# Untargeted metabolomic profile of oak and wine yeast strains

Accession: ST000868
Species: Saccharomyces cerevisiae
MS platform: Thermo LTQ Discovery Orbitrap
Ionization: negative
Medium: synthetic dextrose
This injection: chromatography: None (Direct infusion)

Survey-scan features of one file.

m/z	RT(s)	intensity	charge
72.932	3	6.3e4	-
195.576	3	5.0e4	-
72.902	4	5.7e4	-
656.132	4	3.2e5	-
655.640	4	1.8e5	-
338.988	5	1.1e5	-
93.035	5	2.4e4	-
655.807	5	3.6e5	-
655.851	5	3.4e5	-
131.083	5	1.5e5	-
259.022	5	8.3e4	-
655.398	5	7.6e4	-
72.863	5	5.9e4	-
216.919	5	5.9e4	-
72.907	5	5.4e4	-
72.856	5	3.9e4	-
72.852	5	3.1e4	-
314.864	6	7.5e4	-
656.577	6	7.3e4	-
404.044	6	5.0e4	-
655.697	6	2.9e5	-
352.833	6	1.2e5	-
163.959	6	1.0e5	-
163.918	6	5.3e4	-
265.148	6	5.0e4	-
314.876	6	3.5e4	-
194.928	7	2.3e6	-
216.909	7	2.9e5	-
655.766	7	2.8e5	-
330.850	7	2.5e5	-
196.923	7	1.7e5	-
163.967	7	1.2e5	-
199.170	7	7.2e4	-
227.201	7	9.4e5	1
656.087	7	3.1e5	-
281.248	7	1.8e5	-
164.069	7	8.1e4	-
72.927	7	6.4e4	-
428.818	7	3.5e4	-
180.060	7	3.0e4	-
164.062	8	6.1e4	-
195.574	8	5.8e4	-
488.755	8	4.5e4	-
656.965	8	4.5e4	-
332.847	8	3.6e4	-
79.958	8	1.0e6	-
656.373	8	4.3e5	-
71.014	8	2.3e5	-
164.080	8	8.2e4	-
87.009	8	7.9e4	-
164.119	8	7.2e4	-
98.965	8	7.0e4	-
81.953	8	3.9e4	-
81.652	8	2.1e4	-
96.960	9	9.4e6	-
98.956	9	4.3e5	-
91.040	9	1.7e5	-
171.139	9	1.2e5	-
234.878	9	9.3e4	-
271.228	9	7.6e4	-
299.259	9	6.5e4	-
311.168	9	5.4e4	-
368.807	9	3.3e5	-
119.035	9	1.2e5	-
164.008	9	1.1e5	-
163.998	9	9.4e4	-
466.773	9	6.7e4	-
370.803	9	6.2e4	-
655.442	9	6.1e4	-
163.984	9	5.8e4	-
679.645	9	5.6e4	-
282.252	9	3.6e4	-
656.122	10	2.5e5	-
326.629	10	1.8e5	-
326.636	10	9.6e4	-
163.949	10	9.4e4	-
656.172	10	4.5e5	-
655.973	10	2.7e5	-
143.035	10	1.0e5	-
253.217	10	7.7e4	-
234.883	10	7.5e4	-
232.883	11	2.1e6	-
101.025	11	4.4e5	-
656.141	11	4.2e5	-
89.025	11	4.1e5	-
656.363	11	2.3e5	-
326.610	11	1.9e5	-
102.056	11	1.1e5	-
164.043	11	1.1e5	-
72.903	11	1.1e5	-
164.028	11	9.4e4	-
164.059	11	7.6e4	-
325.184	11	6.8e4	-
195.571	11	6.4e4	-
96.960	11	9.5e6	-
656.052	11	5.0e5	-
306.076	11	9.7e4	-
163.994	11	8.1e4	-
504.729	11	8.0e4	-
194.937	12	5.4e5	-
